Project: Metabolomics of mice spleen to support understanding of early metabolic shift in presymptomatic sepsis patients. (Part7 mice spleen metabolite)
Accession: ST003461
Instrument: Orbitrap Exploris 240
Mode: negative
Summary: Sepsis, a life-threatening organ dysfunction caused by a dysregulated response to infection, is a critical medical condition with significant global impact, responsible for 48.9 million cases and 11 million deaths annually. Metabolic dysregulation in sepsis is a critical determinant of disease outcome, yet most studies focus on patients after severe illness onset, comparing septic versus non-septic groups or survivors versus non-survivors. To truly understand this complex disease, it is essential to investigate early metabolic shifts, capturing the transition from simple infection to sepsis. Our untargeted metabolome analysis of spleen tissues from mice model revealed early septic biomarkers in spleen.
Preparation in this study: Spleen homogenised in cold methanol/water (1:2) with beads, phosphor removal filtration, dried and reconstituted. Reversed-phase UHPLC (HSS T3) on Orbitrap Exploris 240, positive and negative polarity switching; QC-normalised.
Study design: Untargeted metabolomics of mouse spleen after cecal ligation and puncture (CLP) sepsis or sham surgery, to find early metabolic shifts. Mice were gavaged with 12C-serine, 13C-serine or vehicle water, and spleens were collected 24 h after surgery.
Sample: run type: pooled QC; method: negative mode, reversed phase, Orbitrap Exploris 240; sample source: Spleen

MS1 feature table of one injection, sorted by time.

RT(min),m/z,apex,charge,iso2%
3.18,115.921,6.5e4,-,-
3.18,99.926,6.4e4,-,-
3.18,134.895,6.4e4,-,-
3.18,163.897,6.2e4,-,-
3.22,102.949,2.8e5,-,-
3.22,453.786,5.8e4,-,-
3.23,125.899,6.2e4,-,-
3.24,89.024,3.0e5,-,-
3.24,322.045,1.6e5,1,-
3.24,288.157,1.2e5,1,-
3.24,252.916,8.9e4,-,-
3.27,304.145,1.7e5,1,-
3.28,102.934,6.5e4,-,-
3.31,230.115,8.5e4,-,-
3.32,102.934,6.5e4,-,-
3.33,89.024,3.0e5,-,-
3.33,511.793,1.5e5,1,-
3.33,465.787,1.3e5,-,-
3.33,402.920,6.9e4,-,-
3.34,102.949,3.4e5,-,-
3.34,366.943,2.3e5,1,65
3.34,376.972,1.9e5,1,34
3.34,276.102,1.6e5,1,-
3.34,349.868,7.4e4,-,-
3.35,387.001,2.3e5,1,-
3.35,288.084,2.0e5,1,-
3.35,336.859,1.6e5,-,-
3.35,126.881,1.2e5,-,-
3.35,256.955,9.0e4,-,-
3.35,128.878,8.3e4,-,-
3.35,257.914,8.2e4,-,-
3.35,278.055,7.0e4,-,-
3.35,339.838,6.8e4,-,-
3.35,404.917,6.3e4,1,31
3.35,187.861,5.7e4,-,-
3.36,134.865,3.1e5,-,-
3.36,160.842,2.4e5,-,-
3.36,162.839,2.2e5,-,-
3.36,249.091,2.0e5,1,-
3.36,136.863,1.3e5,-,-
3.36,164.836,8.3e4,-,-
3.38,132.868,4.0e5,-,-
3.44,141.912,6.3e4,-,-
3.45,100.934,4.3e5,-,-
3.45,129.936,3.2e5,-,-
3.45,163.847,2.2e5,-,-
3.45,173.926,1.4e5,-,-
3.45,144.923,1.3e5,-,-
3.45,123.878,9.3e4,-,-
3.45,439.096,9.2e4,1,-
3.45,119.907,9.1e4,-,-
3.45,85.947,8.4e4,-,-
3.45,242.888,7.4e4,-,-
3.45,228.846,7.0e4,-,-
3.45,165.844,6.9e4,-,-
3.46,89.024,3.1e5,-,-
3.46,161.850,2.1e5,-,-
3.46,219.863,1.9e5,-,-
3.46,209.834,1.9e5,-,-
3.46,129.867,1.5e5,-,-
3.46,238.875,1.2e5,-,-
3.46,197.808,9.5e4,-,-
3.46,143.884,8.5e4,-,-
3.46,195.811,7.3e4,-,-
3.46,283.856,6.2e4,-,-
3.46,145.881,5.7e4,-,-
3.49,244.130,3.5e5,1,-
3.49,213.873,1.0e5,-,-
3.50,102.934,7.1e4,-,-
3.51,494.790,6.7e4,-,-
3.51,302.147,6.0e4,-,-
3.52,102.949,3.0e5,-,-
3.54,89.024,2.7e5,-,-
3.55,318.016,4.0e5,1,-
3.55,203.104,3.5e5,1,-
3.55,307.987,3.4e5,1,29
3.55,297.958,3.1e5,1,62
3.55,101.941,1.5e5,-,-
3.55,272.010,1.3e5,-,-
3.55,261.981,9.2e4,-,-
3.55,273.018,9.1e4,-,-
3.56,129.103,5.8e4,-,-
3.57,116.929,2.6e5,-,-
3.57,155.910,6.1e4,-,-
3.62,323.029,1.3e5,-,-
3.65,123.902,1.5e5,-,-
3.70,307.856,1.4e5,-,-
3.71,656.715,1.1e5,1,-
3.71,338.859,6.8e4,-,-
3.72,116.928,2.5e5,-,-
3.72,199.899,2.0e5,-,-
3.72,153.913,1.7e5,-,-
3.72,293.885,1.1e5,-,-
3.72,275.919,1.1e5,-,-
3.72,102.934,8.1e4,-,-
3.72,352.854,7.0e4,-,-
3.72,210.879,6.1e4,-,-
3.73,187.874,1.9e5,-,-
3.73,179.936,1.6e5,-,-
3.73,303.913,1.0e5,-,-
